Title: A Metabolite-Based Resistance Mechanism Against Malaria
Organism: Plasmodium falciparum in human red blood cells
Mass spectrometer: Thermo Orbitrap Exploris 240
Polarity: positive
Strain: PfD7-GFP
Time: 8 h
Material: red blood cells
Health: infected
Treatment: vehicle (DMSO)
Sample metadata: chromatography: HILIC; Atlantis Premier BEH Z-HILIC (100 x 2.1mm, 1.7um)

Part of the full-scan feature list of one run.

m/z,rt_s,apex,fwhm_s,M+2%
858.3928,952,2.0e5,19,-
838.4431,952,2.0e5,22,-
799.7366,952,1.9e5,11,-
670.0760,952,1.7e5,16,-
98.9548,952,1.5e5,24,-
889.7041,953,5.7e5,24,-
838.9424,953,5.4e5,6,-
844.4406,953,4.8e5,7,-
841.8885,953,4.5e5,8,-
839.2772,953,3.1e5,38,-
758.6503,953,2.6e5,10,-
882.3532,953,2.6e5,10,-
98.9745,953,2.2e5,28,-
813.1625,953,2.0e5,29,-
885.7980,953,1.9e5,19,-
885.4078,953,1.9e5,13,-
845.6620,953,1.8e5,9,-
889.2353,953,1.6e5,6,-
199.1802,953,1.4e5,371,-
60.0442,953,1.3e5,46,-
800.1545,954,4.7e5,22,-
844.3848,954,4.7e5,16,-
840.1655,954,4.4e5,17,-
891.4681,954,4.2e5,12,-
805.5824,954,3.7e5,23,-
892.8789,954,3.2e5,23,-
837.2193,954,3.1e5,15,-
837.1088,954,3.1e5,7,-
885.5773,954,3.0e5,24,-
894.4676,954,2.6e5,14,-
846.6097,954,2.4e5,10,-
759.7516,954,2.1e5,20,-
754.4480,954,1.7e5,7,-
93.4574,954,1.7e5,24,-
74.0599,954,1.3e5,9,-
891.2950,954,6.0e5,10,-
798.9994,954,3.6e5,20,-
857.6690,954,2.9e5,48,-
93.4883,954,2.9e5,62,-
800.3136,954,2.8e5,19,-
93.4698,954,2.7e5,82,-
885.6866,954,2.6e5,37,-
896.0571,954,2.4e5,11,-
882.5207,954,2.4e5,12,-
93.4945,954,2.0e5,59,-
886.4679,954,2.0e5,12,-
799.0521,955,5.5e5,5,-
799.9971,955,3.9e5,13,-
779.6087,955,3.6e5,15,-
843.2759,955,3.3e5,6,-
837.2753,955,1.9e5,9,-
779.8823,955,1.6e5,7,-
723.2874,956,5.3e5,6,-
796.4211,956,4.8e5,13,-
896.2896,956,3.1e5,10,-
887.9977,956,2.9e5,37,-
756.3996,956,2.4e5,12,-
805.8457,956,1.8e5,12,-
890.2356,956,1.7e5,11,-
796.2629,957,5.8e5,17,-
759.6017,957,4.0e5,56,-
794.6826,957,4.0e5,8,-
800.1024,957,4.0e5,23,-
838.6650,957,3.4e5,9,-
838.4980,957,2.1e5,4,-
886.1759,957,2.1e5,10,-
796.3680,958,6.0e5,19,-
893.4692,958,4.9e5,8,-
888.0565,958,4.3e5,9,-
793.4172,958,3.7e5,15,-
844.8294,958,3.4e5,7,-
757.7019,958,3.1e5,17,-
886.5249,958,2.9e5,34,-
839.7204,958,2.2e5,7,-
723.0485,958,2.2e5,12,-
844.9985,958,1.6e5,6,-
850.2808,959,5.6e5,16,-
721.4303,959,5.2e5,13,-
798.5789,959,4.1e5,29,-
894.4074,959,2.6e5,18,-
803.3132,959,2.6e5,15,-
798.8929,959,2.2e5,6,-
794.5250,960,4.1e5,7,-
894.1126,960,3.5e5,29,-
794.9463,960,3.4e5,15,-
844.8861,960,2.0e5,8,-
845.6056,960,1.9e5,13,-
88.5504,960,1.5e5,82,-
850.2239,961,3.9e5,10,-
795.3141,961,3.4e5,12,-
794.0512,961,3.4e5,15,-
838.1081,961,3.3e5,18,-
842.9439,961,3.3e5,24,-
842.8329,961,3.0e5,14,-
755.0996,961,2.4e5,8,-
794.4713,961,2.0e5,18,-
886.5833,961,1.6e5,12,-
889.2903,961,1.5e5,13,-
844.5516,962,4.8e5,19,-
842.4988,962,4.5e5,6,-
843.9441,962,4.3e5,11,-
891.6433,962,3.7e5,6,-
797.6847,962,3.4e5,7,-
721.0481,962,3.2e5,12,-
839.3868,962,3.1e5,21,-
756.5494,962,3.0e5,7,-
887.8782,962,2.5e5,12,-
759.8015,962,2.4e5,17,-
843.2193,962,2.4e5,16,-
758.7004,962,2.1e5,9,-
758.5498,962,2.0e5,11,-
757.7508,962,1.6e5,6,-
803.8412,962,1.6e5,6,-
756.4505,963,3.9e5,5,-
837.1088,963,3.4e5,13,-
723.1919,963,3.4e5,27,-
850.4465,963,3.2e5,14,-
894.3488,963,3.0e5,19,-
896.6435,963,2.8e5,41,-
888.5276,963,2.0e5,19,-
886.7041,963,1.8e5,9,-
756.9503,963,1.7e5,6,-
757.0007,964,3.9e5,8,-
794.9977,964,3.6e5,18,-
796.0000,964,3.0e5,27,-
892.5275,964,2.5e5,17,-
890.1751,964,2.2e5,8,-
887.0565,964,2.0e5,6,-
88.5562,964,2.0e5,66,-
838.4422,964,1.7e5,6,-
428.0360,964,1.4e5,14,-
850.6143,964,1.2e5,4,-
840.7223,965,4.2e5,6,-
836.3314,965,2.5e5,11,-
802.2603,965,2.4e5,17,-
892.8197,965,2.4e5,29,-
759.9494,965,2.2e5,9,-
793.3119,965,1.8e5,13,-
888.7016,965,1.7e5,10,-
765.3487,965,1.5e5,6,-
858.1700,965,1.3e5,7,-
802.4185,966,3.2e5,30,-
896.7608,966,3.1e5,20,-
794.5772,966,2.8e5,18,-
837.2733,966,2.5e5,33,-
802.3131,966,2.3e5,6,-
762.3479,966,1.8e5,7,-
144.9565,966,1.1e5,6,-
795.0512,967,3.6e5,6,-
796.5786,967,2.8e5,8,-
378.0571,967,2.6e5,7,-
845.8283,967,2.2e5,10,-
756.6999,967,2.0e5,7,-
839.7762,967,2.0e5,8,-
893.7010,967,2.0e5,9,-
836.4413,967,1.7e5,8,-
889.4671,967,1.6e5,6,-
837.0520,967,1.5e5,10,-
804.5786,967,1.5e5,8,-
714.7241,967,1.3e5,5,-
893.9348,967,3.8e5,10,-
756.6502,967,3.3e5,25,-
893.8173,967,2.8e5,17,-
882.4649,967,2.6e5,22,-
894.1720,968,4.1e5,18,-
796.4737,968,4.0e5,18,-
839.6105,968,3.4e5,5,-
795.5791,968,2.9e5,6,-
805.6873,968,2.8e5,40,-
799.7881,968,2.5e5,6,-
759.9973,968,2.0e5,18,-
795.6299,968,2.0e5,21,-
892.7619,968,2.0e5,7,-
886.4656,968,1.5e5,8,-
760.5486,968,1.4e5,6,-
840.7769,969,3.5e5,24,-
759.0499,969,1.4e5,6,-
887.9374,970,2.8e5,36,-
759.7503,970,2.1e5,13,-
794.2616,970,2.0e5,6,-
756.2995,970,1.8e5,15,-
802.1561,970,1.8e5,6,-
754.4976,970,1.7e5,5,-
882.5768,970,1.6e5,5,-
801.9442,971,2.1e5,8,-
802.1002,971,2.0e5,13,-
893.7601,971,1.9e5,18,-
300.2011,971,9.2e4,8,-
796.7369,972,5.0e5,8,-
887.3491,972,3.7e5,8,-
793.9455,972,3.0e5,29,-
882.5204,972,2.2e5,25,-
760.1480,972,2.2e5,11,-
792.4190,972,1.6e5,12,-
795.8939,972,1.4e5,5,-
721.3350,973,5.3e5,8,-
842.0549,973,4.2e5,13,-
858.2259,973,3.1e5,10,-
799.9431,973,3.0e5,14,-
837.3302,973,2.9e5,17,-
800.2088,973,2.9e5,7,-
896.7015,973,2.7e5,9,-
723.1439,973,2.7e5,6,-
756.3502,973,2.7e5,29,-
794.2080,973,2.6e5,29,-
756.3995,973,2.3e5,4,-
88.5621,973,2.0e5,80,-
813.2146,973,1.9e5,12,-
882.3532,973,1.7e5,5,-
794.3671,973,1.7e5,9,-
839.9991,973,1.3e5,13,-
838.7209,974,4.3e5,12,-
888.2920,974,3.5e5,19,-
723.3831,974,3.3e5,11,-
802.6273,974,2.0e5,7,-
844.9425,974,1.6e5,11,-
892.5878,974,1.5e5,5,-
847.1629,974,1.2e5,9,-
844.4402,975,4.8e5,21,-
805.6348,975,3.7e5,8,-
846.7181,975,3.4e5,17,-
797.7369,975,3.4e5,50,-
890.2343,975,2.1e5,15,-
798.6313,975,2.1e5,8,-
795.5248,975,2.0e5,23,-
795.1050,975,1.9e5,5,-
839.1091,976,5.1e5,17,-
797.9470,976,4.9e5,6,-
843.3310,976,4.0e5,20,-
802.2077,976,3.3e5,14,-
886.3484,976,2.1e5,16,-
723.0952,976,1.7e5,8,-
882.7435,976,1.5e5,9,-
74.0599,976,1.3e5,11,-
896.3458,976,1.3e5,9,-
850.2250,977,3.8e5,12,-
858.3376,977,3.3e5,36,-
802.3138,977,2.8e5,20,-
850.1136,977,2.6e5,15,-
793.2611,977,2.1e5,14,-
797.5796,978,4.1e5,9,-
888.3501,978,3.9e5,30,-
838.2746,978,3.3e5,9,-
723.3350,978,3.3e5,26,-
891.6451,978,3.1e5,19,-
846.9406,978,2.5e5,30,-
846.5506,978,2.2e5,15,-
794.5250,978,2.1e5,22,-
858.4479,978,1.8e5,20,-
887.7041,978,1.7e5,13,-
186.9806,978,1.6e5,44,-
840.2767,979,6.0e5,15,-
721.1919,979,5.3e5,5,-
757.6520,979,5.1e5,10,-
842.1102,979,5.0e5,6,-
838.7760,979,4.9e5,12,-
844.3293,979,4.4e5,29,-
839.6648,979,3.7e5,14,-
838.6650,979,3.5e5,11,-
723.2399,979,3.5e5,21,-
797.7888,979,3.2e5,21,-
758.0503,979,2.5e5,13,-
88.5679,979,2.3e5,67,-
892.5278,979,2.1e5,12,-
88.5738,979,2.0e5,65,-
723.4789,979,1.9e5,15,-
93.5007,979,1.7e5,77,-
846.9964,979,1.7e5,10,-
882.6299,979,1.5e5,11,-
838.0521,979,5.7e5,8,-
838.8870,979,5.7e5,8,-
759.2013,979,4.8e5,8,-
794.7882,979,4.4e5,6,-
844.2178,979,3.7e5,20,-
888.0565,979,3.4e5,27,-
759.1513,979,3.2e5,8,-
837.4403,979,2.9e5,34,-
795.9984,979,2.9e5,13,-
688.5472,979,2.6e5,10,-
887.4079,979,2.4e5,19,-
845.8857,979,2.3e5,10,-
837.1631,979,2.2e5,18,-
755.0999,979,2.1e5,11,-
845.6633,979,2.0e5,9,-
755.1488,979,1.9e5,20,-
896.5790,979,1.6e5,6,-
848.4992,979,1.3e5,6,-
847.8843,979,1.2e5,8,-
721.1445,980,5.4e5,26,-
892.4107,980,2.9e5,31,-
721.5252,980,2.8e5,8,-
760.2986,980,2.5e5,9,-
893.5872,980,2.3e5,14,-
885.2895,980,2.1e5,6,-
889.4078,980,1.8e5,6,-
793.4187,980,1.7e5,10,-
839.9427,980,1.7e5,8,-
886.5843,980,1.7e5,10,-
894.4082,980,1.3e5,9,-
796.3157,981,4.7e5,15,-
798.9475,981,3.7e5,6,-
839.4989,981,3.4e5,10,-
857.4684,981,3.3e5,24,-
757.7514,981,2.7e5,10,-
839.2223,981,2.7e5,12,-
837.3859,981,2.2e5,26,-
837.3309,981,2.2e5,10,-
887.5268,981,2.2e5,5,-
757.8016,981,2.1e5,16,-
845.4971,981,1.9e5,13,-
889.7043,982,4.6e5,17,-
857.5686,982,3.5e5,27,-
846.6072,982,3.4e5,6,-
891.4684,982,3.4e5,18,-
839.7763,982,3.1e5,17,-
802.5234,982,2.6e5,26,-
796.6841,982,2.5e5,21,-
836.3318,982,2.3e5,7,-
794.2599,982,2.1e5,12,-
858.3929,982,1.8e5,9,-
896.6436,982,1.8e5,5,-
796.1578,983,5.9e5,7,-
759.2510,983,4.9e5,21,-
889.9987,983,4.5e5,5,-
794.8931,983,3.6e5,18,-
793.8924,983,2.4e5,31,-
779.3346,983,2.3e5,11,-
428.0360,983,1.6e5,20,-
887.0567,983,1.5e5,8,-
888.1738,984,4.2e5,12,-
800.2078,984,3.9e5,6,-
758.6506,984,3.3e5,17,-
888.9993,984,2.8e5,7,-
888.8801,984,2.8e5,11,-
889.5272,984,2.6e5,44,-
839.8323,984,2.4e5,9,-
850.0558,984,2.0e5,18,-
805.5285,984,1.9e5,6,-
805.3668,984,1.3e5,8,-
799.7879,985,3.3e5,6,-
837.1091,985,3.3e5,11,-
846.8865,985,2.9e5,19,-
794.1555,985,2.4e5,16,-
858.2801,985,2.3e5,6,-
887.3505,985,2.2e5,10,-
793.4725,985,2.0e5,10,-
888.7030,985,1.7e5,11,-
754.9485,985,1.2e5,6,-
890.1763,986,2.9e5,19,-
889.4669,986,2.6e5,14,-
885.4063,986,2.1e5,14,-
802.1548,986,2.0e5,6,-
884.4643,986,1.7e5,6,-
885.7976,986,1.3e5,8,-
796.0521,987,5.3e5,4,-
800.2602,987,3.8e5,19,-
839.7208,987,3.5e5,29,-
837.2203,987,3.2e5,8,-
858.2268,987,3.1e5,6,-
839.5541,987,3.0e5,18,-
795.9465,987,2.8e5,11,-
800.4202,987,2.6e5,17,-
760.1473,987,2.6e5,16,-
798.6846,987,2.5e5,30,-
723.5263,987,1.7e5,6,-
88.5796,987,1.7e5,66,-
792.9460,987,1.4e5,10,-
889.6439,988,4.8e5,9,-
795.6842,988,2.9e5,11,-
887.4669,988,2.0e5,19,-
793.3139,988,1.6e5,8,-
779.5178,989,5.6e5,10,-
794.6310,989,3.8e5,7,-
844.7741,989,2.9e5,9,-
888.4686,989,2.8e5,11,-
846.6633,989,2.5e5,24,-
760.0982,989,2.3e5,13,-
760.3991,989,2.0e5,8,-
850.1131,989,1.5e5,9,-
98.9744,989,1.5e5,20,-
894.6421,989,1.3e5,8,-
838.9981,990,5.4e5,8,-
894.0539,990,3.4e5,60,-
894.4663,990,3.0e5,22,-
756.3991,990,2.5e5,6,-
843.2203,990,2.0e5,11,-
896.0591,990,1.4e5,6,-
757.9997,990,1.4e5,8,-
888.5232,990,1.3e5,10,-
756.4503,991,4.2e5,6,-
838.1641,991,3.3e5,32,-
800.3670,991,3.2e5,11,-
890.2930,991,3.0e5,4,-
836.7773,991,2.0e5,11,-
891.6461,991,2.0e5,6,-
795.7354,991,1.8e5,10,-
765.4025,991,2.6e5,14,-
795.4184,991,2.4e5,8,-
721.5734,991,2.4e5,13,-
805.7925,991,2.2e5,6,-
